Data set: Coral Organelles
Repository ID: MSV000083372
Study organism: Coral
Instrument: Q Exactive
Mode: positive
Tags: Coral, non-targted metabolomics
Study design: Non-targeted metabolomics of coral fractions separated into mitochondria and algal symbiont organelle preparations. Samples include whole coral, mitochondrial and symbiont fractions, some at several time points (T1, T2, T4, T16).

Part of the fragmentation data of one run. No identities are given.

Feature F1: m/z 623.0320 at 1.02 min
MZ = [351.9560,393.9698,415.9683,455.9886,475.9909,477.9898,540.0065,541.0071,558.0184,623.0345];
h = [1019,1709,3237,2395,1600,3452,10000,971,3249,7437];

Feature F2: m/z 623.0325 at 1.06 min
MZ = [393.9704,413.9761,415.9716,455.9864,475.9930,477.9891,540.0061,541.0078,558.0167,623.0322];
h = [2461,1324,1424,1829,2354,4095,10000,1140,3480,9443];

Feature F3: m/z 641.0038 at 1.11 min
MZ = [329.9571,455.9978,517.9977,539.0182,540.0107,582.0142,602.0228,603.0234,622.0387,640.9952];
h = [422,561,507,468,446,1060,10000,1444,553,660];

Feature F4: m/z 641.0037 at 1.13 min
MZ = [266.0558,455.9779,517.9976,538.0522,540.0157,582.0162,601.0095,602.0220,603.0328,641.0037];
h = [605,1086,930,1142,1411,907,649,10000,2688,2800];

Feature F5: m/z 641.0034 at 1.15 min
MZ = [375.7595,456.0058,498.1223,518.0038,519.9980,539.9930,581.9996,582.0342,602.0206,603.0261];
h = [654,580,564,941,1235,1161,556,801,10000,1333];

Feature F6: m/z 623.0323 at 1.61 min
MZ = [331.9529,393.9707,413.9765,415.9719,455.9882,475.9929,477.9893,540.0061,558.0175,623.0326];
h = [1334,2370,1560,1507,2306,2465,4068,10000,3277,8493];

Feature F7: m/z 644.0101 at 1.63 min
MZ = [353.9478,455.9908,518.0107,522.0018,540.0133,582.0112,602.0269,603.0274,639.9969,644.0129];
h = [831,769,1405,933,811,1128,10000,1794,974,5938];

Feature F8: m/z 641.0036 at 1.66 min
MZ = [355.9196,505.1410,518.0176,540.0141,558.0188,563.0131,582.0132,602.0228,603.0240,641.0062];
h = [515,454,1196,750,424,568,886,10000,1613,1370];

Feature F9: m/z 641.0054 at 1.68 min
MZ = [205.0772,268.9312,455.9778,518.0168,582.0217,583.0275,601.9608,602.0231,603.0240,641.0118];
h = [502,359,402,364,491,433,724,10000,1194,396];

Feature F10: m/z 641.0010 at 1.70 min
MZ = [138.9903,334.0381,455.9861,477.9893,540.0040,562.0169,582.0206,602.0231,603.0190,604.0268];
h = [387,338,423,347,641,543,325,10000,935,508];

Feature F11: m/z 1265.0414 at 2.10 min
MZ = [175.0417,434.2481,643.9581,644.0119,645.0262,929.3138];
h = [421,572,1588,10000,1470,461];

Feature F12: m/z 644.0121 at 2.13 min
MZ = [125.9967,460.9867,518.0084,519.9953,582.0239,602.0172,603.0230,604.0267,641.0062,644.0029];
h = [704,768,1328,1527,2086,10000,2032,1084,795,5449];

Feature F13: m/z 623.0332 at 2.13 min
MZ = [331.9530,393.9680,413.9759,415.9708,455.9868,475.9927,477.9886,540.0061,558.0181,623.0338];
h = [1088,2187,1247,1247,1738,2093,3966,10000,3233,9929];

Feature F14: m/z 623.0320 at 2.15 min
MZ = [331.9538,393.9689,413.9753,415.9716,455.9873,475.9932,477.9888,540.0059,558.0164,623.0328];
h = [1367,2475,1750,1631,1793,2589,4240,10000,3776,9257];

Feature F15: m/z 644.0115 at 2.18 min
MZ = [518.0220,518.9976,540.0150,542.0117,602.0229,603.0130,619.9816,639.9756,641.5193,644.0068];
h = [756,900,1155,832,10000,2368,806,688,730,5918];

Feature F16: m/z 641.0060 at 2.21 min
MZ = [455.9761,456.0085,498.9151,539.9993,582.0133,602.0238,603.0149,619.9495,622.0089,641.0100];
h = [605,463,485,888,1544,10000,1313,530,545,821];

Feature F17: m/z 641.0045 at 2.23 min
MZ = [393.9574,518.0073,539.9953,582.0135,601.9079,602.0232,603.0355,604.0425,637.9642,641.0082];
h = [592,617,1100,709,600,10000,1442,700,1008,1692];

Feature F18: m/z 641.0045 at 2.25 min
MZ = [280.9641,393.9754,455.9947,518.0225,540.0114,561.9987,582.0057,602.0250,603.0287,641.0037];
h = [650,643,523,703,561,680,822,10000,1726,882];

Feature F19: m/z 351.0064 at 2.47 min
MZ = [120.9785,225.9888,241.0822,256.9672,267.9460,269.9352,296.8929,304.2235,349.0667,349.1800];
h = [435,406,385,571,457,457,421,499,406,10000];

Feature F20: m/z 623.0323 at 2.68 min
MZ = [331.9522,393.9702,413.9753,415.9714,455.9864,475.9923,477.9900,540.0056,558.0155,623.0329];
h = [1150,2532,1577,1620,2106,2485,4106,10000,3579,9394];

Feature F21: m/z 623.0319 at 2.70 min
MZ = [393.9695,413.9763,415.9709,455.9870,475.9924,477.9892,540.0052,541.0083,558.0164,623.0316];
h = [2490,1400,1349,2060,2420,4228,10000,1015,3523,8700];

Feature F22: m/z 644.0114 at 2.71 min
MZ = [269.0595,310.9860,397.9500,409.0818,537.9790,562.0199,582.0236,602.0182,603.0163,644.0084];
h = [765,944,744,839,765,891,828,10000,1069,5229];

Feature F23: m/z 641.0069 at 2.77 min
MZ = [168.0088,171.9971,484.5380,497.9801,582.0181,601.9412,602.0223,603.0320,637.9647,641.0114];
h = [470,629,582,450,1443,695,10000,887,688,735];

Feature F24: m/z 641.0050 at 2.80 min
MZ = [247.1255,311.1078,441.0361,478.0086,518.0001,538.0132,540.0284,582.0223,602.0269,603.0309];
h = [629,717,794,1084,910,939,1345,707,10000,1936];

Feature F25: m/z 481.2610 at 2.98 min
MZ = [136.0729,176.9843,216.0775,223.0620,225.0406,252.0531,293.9141,299.0588,300.0613,481.2607];
h = [942,889,602,1133,1936,619,619,750,854,10000];

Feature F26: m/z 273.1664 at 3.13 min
MZ = [109.1016,148.0786,159.0999,186.9908,194.0324,208.0392,222.0463,256.1574,256.2566,273.1656];
h = [861,699,537,537,577,659,608,831,588,10000];

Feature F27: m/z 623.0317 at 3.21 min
MZ = [393.9705,413.9749,415.9713,455.9867,475.9937,477.9890,540.0060,541.0104,558.0158,623.0319];
h = [2488,1424,1402,2020,2370,4073,10000,1187,3043,9142];

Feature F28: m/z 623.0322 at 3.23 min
MZ = [331.9532,393.9704,413.9781,415.9722,455.9863,475.9936,477.9897,540.0068,558.0174,623.0333];
h = [1362,2516,1872,1458,2188,2541,4148,10000,3559,8798];

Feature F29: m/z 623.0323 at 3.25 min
MZ = [331.9538,393.9702,413.9760,415.9722,455.9866,475.9941,477.9894,540.0067,558.0171,623.0331];
h = [1222,2397,1496,1582,2096,2048,3862,10000,3411,8468];

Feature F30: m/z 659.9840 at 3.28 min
MZ = [168.8648,205.0361,391.2061,399.1843,518.0214,602.0217,640.9778,657.3675,657.4350,658.3659];
h = [687,831,739,790,862,2349,728,10000,923,6597];

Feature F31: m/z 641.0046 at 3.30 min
MZ = [156.1026,172.9314,251.0647,444.0686,538.0089,555.0155,562.0065,582.0193,602.0240,603.0408];
h = [588,559,566,486,537,479,595,566,10000,1968];

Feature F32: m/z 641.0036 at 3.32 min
MZ = [101.0610,405.2096,477.9961,487.0087,494.1112,601.9384,602.0197,603.0204,614.7261,622.0250];
h = [772,699,602,553,536,707,10000,1439,634,585];

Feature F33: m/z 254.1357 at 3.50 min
MZ = [102.0891,107.0433,107.0871,116.0684,136.9312,172.8724,182.1018,191.0299,212.0397,254.1378];
h = [629,704,1248,694,554,535,657,732,610,10000];

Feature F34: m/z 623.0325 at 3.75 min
MZ = [331.9527,393.9699,413.9774,415.9721,455.9868,475.9925,477.9889,540.0059,558.0173,623.0323];
h = [1233,2488,1673,1372,1983,2469,4172,10000,3587,8777];

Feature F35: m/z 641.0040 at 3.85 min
MZ = [105.0288,137.1023,191.0618,204.0643,338.2108,561.9743,598.9769,602.0262,603.0210,640.9971];
h = [720,654,682,986,607,825,626,10000,995,1687];

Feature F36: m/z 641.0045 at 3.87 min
MZ = [133.0880,134.0926,189.1207,228.0150,582.0017,601.9518,602.0226,603.0327,604.0280,641.0024];
h = [894,593,601,585,1763,853,10000,1869,731,829];

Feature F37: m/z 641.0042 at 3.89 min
MZ = [310.9872,401.1514,490.9402,517.9963,539.9988,560.3454,602.0218,603.0223,622.0346,639.3827];
h = [545,564,564,773,1064,582,10000,1155,891,600];

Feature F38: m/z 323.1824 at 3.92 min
MZ = [99.9872,123.0776,137.9701,141.0720,156.0869,209.0209,249.1506,305.1700,312.0768,323.1829];
h = [662,690,699,867,952,970,1110,886,671,10000];

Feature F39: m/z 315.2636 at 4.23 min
MZ = [95.0858,105.0348,142.0772,145.0858,155.1462,174.9770,201.0840,212.2002,213.2045,282.1385];
h = [486,407,283,266,2321,299,316,10000,1796,241];

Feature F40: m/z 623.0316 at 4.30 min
MZ = [331.9523,393.9707,413.9773,415.9719,455.9860,475.9933,477.9890,540.0059,558.0164,623.0321];
h = [1211,2478,1464,1485,2240,2659,4075,10000,3379,9238];

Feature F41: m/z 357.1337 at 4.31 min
MZ = [270.1033,271.1069,280.0882,281.0965,296.1086,297.1124,298.1171,299.1187,325.1100,357.1329];
h = [2228,442,323,410,904,10000,1907,226,413,286];

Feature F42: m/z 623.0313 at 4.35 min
MZ = [331.9523,393.9708,413.9754,415.9726,455.9875,475.9925,477.9892,540.0056,558.0172,623.0323];
h = [1222,2406,1286,1570,2145,2414,3915,10000,3431,8371];

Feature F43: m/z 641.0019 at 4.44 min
MZ = [254.9239,361.1349,413.0410,540.0112,602.0211,603.0304,604.0309,619.9647,637.9561,641.0026];
h = [926,912,900,1230,10000,2010,1138,1124,886,1323];

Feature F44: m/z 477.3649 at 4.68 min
MZ = [203.9559,212.1738,225.0450,230.9669,245.0696,250.1791,359.2507,389.1063,397.1333,475.2667];
h = [726,602,1109,621,650,10000,640,775,640,1185];

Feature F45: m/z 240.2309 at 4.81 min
MZ = [95.0829,125.0912,136.9535,142.1239,175.0068,183.1720,208.0738,219.0937,237.0977,240.2311];
h = [438,529,621,388,395,529,459,409,1560,10000];

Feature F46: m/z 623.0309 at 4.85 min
MZ = [393.9688,413.9770,415.9712,455.9881,475.9935,477.9894,540.0060,541.0089,558.0161,623.0323];
h = [2270,1445,1480,1698,2162,3734,10000,1117,3198,8150];

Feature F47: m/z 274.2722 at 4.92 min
MZ = [106.0903,117.9920,160.9922,165.0804,188.9774,193.0972,194.9529,230.2512,256.2620,274.2745];
h = [1083,494,432,597,432,479,439,1021,2905,10000];

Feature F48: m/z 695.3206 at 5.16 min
MZ = [143.0348,173.0049,201.1278,224.2189,533.2766,534.2763,535.2817,622.0256,674.3608,695.3293];
h = [317,317,390,325,1349,1172,345,410,353,10000];

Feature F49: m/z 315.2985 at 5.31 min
MZ = [102.0979,103.0515,151.0795,160.9847,231.0213,233.0985,254.2464,255.2469,256.2603,298.2754];
h = [553,483,535,489,413,634,10000,1733,407,1076];

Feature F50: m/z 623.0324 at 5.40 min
MZ = [331.9551,393.9712,413.9772,415.9729,455.9868,475.9951,477.9897,540.0064,558.0186,623.0336];
h = [1392,2345,1456,1660,1986,2137,3960,10000,3312,8809];

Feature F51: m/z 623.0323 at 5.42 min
MZ = [331.9540,393.9700,413.9770,415.9716,455.9858,475.9919,477.9890,540.0060,558.0169,623.0312];
h = [1290,2700,1865,1459,2072,2492,4360,10000,3721,8504];

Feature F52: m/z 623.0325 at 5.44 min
MZ = [331.9517,393.9690,413.9766,415.9703,455.9872,475.9915,477.9899,540.0057,558.0150,623.0320];
h = [1265,2312,1852,1481,2047,2291,4407,10000,3376,8922];

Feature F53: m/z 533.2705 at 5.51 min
MZ = [187.1502,223.0474,223.0777,250.1783,306.0824,307.1908,347.1771,357.1822,405.1556,533.2727];
h = [383,411,411,361,378,372,449,361,372,10000];

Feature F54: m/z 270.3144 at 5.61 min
MZ = [119.0856,134.1069,165.0404,170.9122,173.0054,184.0708,210.0786,227.2363,254.2428,270.3157];
h = [496,559,433,461,461,447,489,405,1139,10000];

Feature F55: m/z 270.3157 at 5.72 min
MZ = [147.9691,158.1047,158.1494,158.1878,159.1783,176.9381,190.9612,256.1399,268.2636,270.3138];
h = [402,575,389,2417,383,420,878,420,389,10000];

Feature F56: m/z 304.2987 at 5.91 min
MZ = [109.1051,151.0754,158.9830,159.1176,189.0243,212.2364,213.2410,227.0980,286.1960,304.2981];
h = [580,596,447,517,572,10000,847,572,541,7334];

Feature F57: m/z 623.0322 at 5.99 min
MZ = [393.9715,413.9770,415.9724,455.9867,475.9931,477.9899,540.0072,541.0124,558.0164,623.0315];
h = [2572,1950,1534,2043,2502,3957,9983,1349,4133,10000];

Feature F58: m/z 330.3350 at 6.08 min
MZ = [106.0866,119.0876,131.0029,157.1023,191.0021,219.1508,286.3060,312.3232,313.3287,330.3368];
h = [782,288,478,340,267,267,340,2224,648,10000];

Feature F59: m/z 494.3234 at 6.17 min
MZ = [95.0878,107.0906,109.1024,123.1168,135.1215,339.2887,340.2924,341.2974,401.1727,419.1706];
h = [836,1039,1064,637,829,10000,2878,787,721,637];

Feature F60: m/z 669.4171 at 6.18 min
MZ = [185.0772,199.0964,341.9875,355.0581,359.2007,371.1617,385.1841,622.0189,632.1476,669.4196];
h = [501,169,206,184,186,499,196,1063,169,10000];

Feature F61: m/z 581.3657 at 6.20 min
MZ = [107.0867,127.0205,151.1490,183.0983,229.0843,233.0740,371.1589,511.1062,578.2947,581.3669];
h = [471,357,388,347,363,368,544,430,383,10000];

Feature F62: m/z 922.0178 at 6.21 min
MZ = [120.0898,335.2530,453.2829,533.2801,575.2734,595.1635,644.0016,789.3454,789.9996,922.0146];
h = [322,298,317,378,872,294,476,289,382,10000];

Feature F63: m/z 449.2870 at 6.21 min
MZ = [127.0376,145.1042,147.1209,188.0696,337.1606,383.1574,401.1714,419.1737,420.1814,449.2862];
h = [492,390,367,422,381,427,645,1063,515,10000];

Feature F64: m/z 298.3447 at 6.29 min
MZ = [105.0043,107.0852,156.1773,158.1912,184.2074,186.2215,221.1288,221.1834,250.0725,298.3440];
h = [466,461,595,2286,837,2303,393,455,382,10000];

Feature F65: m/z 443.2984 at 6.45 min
MZ = [135.1114,163.1467,185.0999,346.2745,359.0165,383.1949,383.2309,385.1761,386.1602,443.2966];
h = [317,285,335,367,294,312,349,2554,468,10000];

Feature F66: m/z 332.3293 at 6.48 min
MZ = [121.1067,125.1386,194.1262,209.0792,240.2674,241.2699,245.0170,330.3247,332.3309];
h = [483,555,398,547,10000,1187,441,775,8076];

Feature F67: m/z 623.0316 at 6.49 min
MZ = [393.9679,413.9755,415.9720,455.9850,475.9915,477.9884,540.0055,541.0078,558.0133,623.0312];
h = [2506,1816,1499,1954,2480,4047,10000,1152,3133,9254];

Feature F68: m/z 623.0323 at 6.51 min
MZ = [393.9698,413.9763,415.9720,455.9862,475.9944,477.9884,540.0057,541.0059,558.0164,623.0315];
h = [2434,1622,1731,1927,2441,4217,10000,1353,3301,8249];

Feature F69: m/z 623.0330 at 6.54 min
MZ = [331.9544,393.9703,413.9777,415.9738,455.9879,475.9923,477.9892,540.0062,558.0175,623.0315];
h = [1294,2331,1357,1286,2156,2332,3810,10000,3574,7551];

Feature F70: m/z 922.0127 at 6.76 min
MZ = [107.0797,184.0636,188.0259,311.2595,321.1274,471.2325,571.2981,789.9889,847.1550,922.0159];
h = [330,324,330,489,352,790,421,375,409,10000];

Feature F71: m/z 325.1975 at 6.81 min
MZ = [128.1104,129.0705,146.0977,163.0741,184.2127,186.2199,240.2421,269.1328,282.3171,325.1969];
h = [540,451,508,467,629,4690,540,693,588,10000];

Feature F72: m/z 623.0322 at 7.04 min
MZ = [393.9691,413.9772,415.9719,455.9869,475.9948,477.9881,540.0053,541.0089,558.0184,623.0333];
h = [2278,1549,1346,1998,2231,4130,10000,1266,3387,8977];

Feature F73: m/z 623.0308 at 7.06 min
MZ = [331.9513,393.9694,413.9745,415.9724,455.9865,475.9913,477.9874,540.0051,558.0167,623.0319];
h = [1368,2624,1417,1436,2261,2474,4170,10000,3306,7988];

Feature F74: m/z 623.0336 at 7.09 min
MZ = [393.9699,413.9778,415.9719,455.9876,475.9933,477.9896,540.0060,541.0134,558.0182,623.0330];
h = [2466,1366,1273,2371,2468,4342,10000,1309,3342,8396];

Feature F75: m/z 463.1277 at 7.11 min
MZ = [167.0567,223.0651,225.0445,226.0444,227.0377,281.0513,285.0142,299.0653,300.0648,301.0636];
h = [905,4128,10000,2058,1384,1382,2113,7603,2996,1147];

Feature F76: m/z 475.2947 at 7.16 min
MZ = [145.1021,175.0095,251.0461,252.0508,274.8930,307.1093,308.1085,363.1699,364.1713,365.1750];
h = [262,229,10000,1741,247,7495,1616,5254,1802,244];

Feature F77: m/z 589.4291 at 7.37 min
MZ = [101.0627,135.0800,173.0927,191.1206,289.0804,293.0962,310.3206,465.1028,559.0122,589.4293];
h = [703,539,639,548,557,539,530,548,749,10000];

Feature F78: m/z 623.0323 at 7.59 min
MZ = [393.9686,413.9764,415.9740,455.9863,475.9932,477.9912,540.0079,541.0079,558.0186,623.0354];
h = [2519,1797,1328,1899,2092,4116,10000,1264,3684,7779];

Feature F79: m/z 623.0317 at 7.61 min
MZ = [393.9718,413.9760,415.9717,455.9872,475.9951,477.9890,540.0067,541.0099,558.0219,623.0330];
h = [2783,1422,1571,2119,2441,4302,10000,1455,2844,8640];

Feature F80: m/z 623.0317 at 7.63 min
MZ = [393.9712,413.9779,415.9712,455.9866,475.9954,477.9885,540.0067,541.0095,558.0181,623.0330];
h = [2490,1682,1194,2282,2015,3911,10000,1573,3646,8297];

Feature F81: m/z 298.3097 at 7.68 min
MZ = [97.0628,103.0762,125.1000,172.1707,173.1715,225.0391,257.2447,282.0486,283.0263,298.3088];
h = [276,167,196,1405,269,219,267,157,261,10000];

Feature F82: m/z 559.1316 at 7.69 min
MZ = [223.0635,224.0651,225.0471,227.0391,287.0083,299.0590,300.0627,301.0604,357.0652,559.1319];
h = [467,495,825,777,474,461,400,837,637,10000];

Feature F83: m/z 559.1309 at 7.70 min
MZ = [223.0607,225.0482,226.0437,227.0263,285.0116,287.0117,301.0760,356.0716,357.0692,559.1295];
h = [1356,642,407,552,601,480,414,569,994,10000];

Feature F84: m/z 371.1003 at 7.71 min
MZ = [267.0004,268.9703,269.9820,281.0522,285.0091,286.0109,287.0125,299.0582,300.0655,303.0169];
h = [2507,1672,1797,1285,10000,2988,1400,2759,1808,2549];

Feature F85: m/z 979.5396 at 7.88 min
MZ = [331.2313,359.2573,405.1400,677.3162,678.3153,705.3485,706.3464,817.4870,818.4937,979.5415];
h = [95,109,164,1063,351,929,370,197,144,10000];

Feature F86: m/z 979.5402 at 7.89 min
MZ = [347.0966,405.1342,515.2634,677.3177,678.3182,705.3490,706.3542,817.4932,818.4954,979.5448];
h = [216,214,211,1506,558,1279,359,308,154,10000];

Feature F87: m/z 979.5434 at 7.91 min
MZ = [296.2744,305.1140,307.1411,315.1666,365.1024,515.2552,544.0054,641.6104,677.3030,979.5354];
h = [738,646,717,676,789,717,697,830,2029,10000];

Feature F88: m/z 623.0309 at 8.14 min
MZ = [331.9552,393.9691,413.9766,415.9719,455.9820,475.9900,477.9890,540.0040,558.0148,623.0308];
h = [1151,2240,1246,1236,1978,2120,3793,10000,3503,7863];

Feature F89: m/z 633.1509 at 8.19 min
MZ = [223.0640,225.0602,285.0107,286.0128,299.0644,300.0642,355.0691,356.0726,357.0650,633.1494];
h = [646,527,652,506,732,537,605,756,1443,10000];

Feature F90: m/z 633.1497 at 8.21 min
MZ = [223.0632,225.0453,285.0090,287.0061,299.0628,300.0642,301.0569,355.0669,357.0682,633.1507];
h = [959,1167,813,772,945,807,1107,745,1572,10000];

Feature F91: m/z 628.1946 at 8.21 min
MZ = [167.0541,223.0638,225.0441,285.0112,299.0595,300.0613,355.0688,356.0721,357.0657,359.0287];
h = [1542,7349,5112,6201,6802,2460,10000,3806,1504,2893];

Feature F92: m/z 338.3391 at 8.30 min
MZ = [103.0904,135.0984,214.2219,256.1998,256.2625,257.2707,279.1222,281.1010,293.1316,338.3394];
h = [379,840,379,414,10000,2991,420,397,503,1948];

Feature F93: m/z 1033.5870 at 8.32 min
MZ = [149.1391,360.2548,385.2701,705.3437,706.3369,731.3560,731.3976,732.3584,793.4881,1033.5929];
h = [356,349,410,375,510,1065,563,483,402,10000];

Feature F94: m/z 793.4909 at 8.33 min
MZ = [95.0858,173.1335,180.2237,184.0675,213.1026,333.2428,517.2814,518.2376,518.2743,793.4858];
h = [551,387,431,654,398,1417,6045,376,970,10000];

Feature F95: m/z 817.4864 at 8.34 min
MZ = [127.0375,184.0692,243.0851,515.2608,516.2640,517.2623,543.2918,544.2906,545.3010,817.4867];
h = [127,136,433,3179,990,301,2220,872,147,10000];

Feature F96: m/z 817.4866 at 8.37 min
MZ = [243.0838,359.2550,515.1909,515.2617,516.2651,517.2647,543.2944,544.2943,545.2919,817.4860];
h = [690,205,203,3569,1014,202,2537,683,236,10000];

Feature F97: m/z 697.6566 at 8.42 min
MZ = [115.0883,124.0819,184.0760,216.8386,220.8213,360.2332,360.3221,361.3252,362.3265,363.0236];
h = [521,369,344,420,344,364,10000,2048,1487,369];

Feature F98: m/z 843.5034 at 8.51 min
MZ = [127.0354,184.0733,190.8998,221.1581,259.2086,515.2516,516.2604,569.3011,570.3046,843.5027];
h = [875,4207,980,723,714,4263,1903,2617,2131,10000];

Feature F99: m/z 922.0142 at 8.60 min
MZ = [101.1049,209.0451,286.9120,302.8173,332.9068,352.2497,401.2067,493.0115,585.9777,922.0157];
h = [537,427,486,523,427,626,457,471,471,10000];

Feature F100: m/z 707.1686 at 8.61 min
MZ = [223.0620,225.0587,285.0118,299.0590,300.0627,355.0701,357.0708,361.0334,362.0289,707.1691];
h = [451,343,451,650,438,756,447,439,410,10000];
